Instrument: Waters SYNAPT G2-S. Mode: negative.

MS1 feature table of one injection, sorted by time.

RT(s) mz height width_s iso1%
791 293.179 1.1e3 32 -
791 738.755 3.8e2 23 -
791 642.758 3.5e2 63 -
791 705.808 2.4e2 80 -
791 341.005 2.3e2 92 -
795 500.844 1.9e3 20 16
795 129.976 1.2e3 56 -
795 432.855 1.2e3 15 -
795 183.013 9.4e2 15 -
795 820.717 5.7e2 20 -
795 402.907 5.6e2 15 -
795 401.916 4.6e2 12 -
795 364.869 4.6e2 51 -
795 265.950 4.4e2 35 -
795 822.713 4.4e2 32 -
795 323.169 3.7e2 33 -
795 490.814 3.3e2 112 -
795 197.963 2.8e2 20 -
795 142.997 2.7e2 28 -
795 376.901 2.2e2 43 -
799 348.894 2.2e3 59 -
799 804.738 1.7e3 15 -
799 652.791 1.7e3 15 -
799 279.163 1.2e3 20 -
799 196.947 1.1e3 48 -
799 321.210 9.3e2 20 -
799 638.816 8.8e2 15 -
799 736.748 8.3e2 20 -
799 584.803 8.1e2 63 -
799 474.840 7.9e2 25 -
799 280.908 7.8e2 63 -
799 806.739 7.5e2 12 -
799 789.768 6.8e2 12 -
799 637.823 6.5e2 20 -
799 558.801 5.7e2 12 -
799 485.876 5.7e2 20 -
799 822.760 5.5e2 12 -
799 654.788 5.1e2 20 -
799 696.774 5.0e2 20 -
799 752.726 5.0e2 12 -
799 418.882 4.8e2 15 -
799 544.826 4.5e2 20 -
799 104.954 4.3e2 15 -
799 670.766 2.6e2 23 -
802 606.872 9.2e2 15 -
807 325.184 1.1e3 25 -
807 114.990 6.6e2 28 -
807 684.733 3.7e2 20 -
807 188.933 2.6e2 36 -
811 134.866 1.6e3 25 -
811 150.916 1.5e3 31 -
811 132.868 9.6e2 28 -
811 324.862 4.4e2 40 -
811 310.857 4.4e2 25 -
811 129.936 3.9e2 12 -
815 114.934 1.7e3 13 -
815 164.927 1.0e3 16 -
815 156.895 7.3e2 20 -
815 184.876 6.8e2 13 -
815 149.995 4.4e2 25 -
819 238.078 1.2e3 23 -
819 245.067 1.1e3 20 19
819 168.989 1.0e3 20 -
819 268.869 8.2e2 16 -
819 225.058 5.0e2 12 -
819 261.851 4.9e2 15 -
819 340.832 2.6e2 23 -
819 174.878 2.1e2 28 -
824 194.905 1.8e3 43 -
824 217.860 5.9e2 28 -
824 351.165 3.1e2 20 -
824 339.828 3.1e2 28 -
824 239.085 3.1e2 20 -
824 489.827 2.7e2 64 -
824 437.813 2.4e2 16 -
824 416.844 1.9e2 48 -
824 155.952 1.7e2 44 -
827 307.855 1.2e3 36 -
827 392.779 8.5e2 28 -
827 263.866 7.7e2 24 -
827 173.871 7.0e2 23 -
827 443.829 5.2e2 31 -
827 326.904 4.9e2 28 -
827 185.885 4.3e2 31 -
827 505.801 3.2e2 28 -
827 550.798 2.9e2 31 -
827 394.890 2.9e2 72 -
827 199.941 2.7e2 31 -
827 295.836 2.6e2 36 -
827 187.882 2.2e2 28 -
827 439.788 1.5e2 20 -
830 262.858 1.7e3 39 -
830 240.909 1.1e3 44 -
830 149.908 9.9e2 52 -
830 218.868 7.0e2 41 -
830 135.902 5.7e2 36 -
830 418.845 5.2e2 31 -
830 391.842 5.1e2 56 28
830 595.698 4.7e2 48 -
830 407.814 3.9e2 33 -
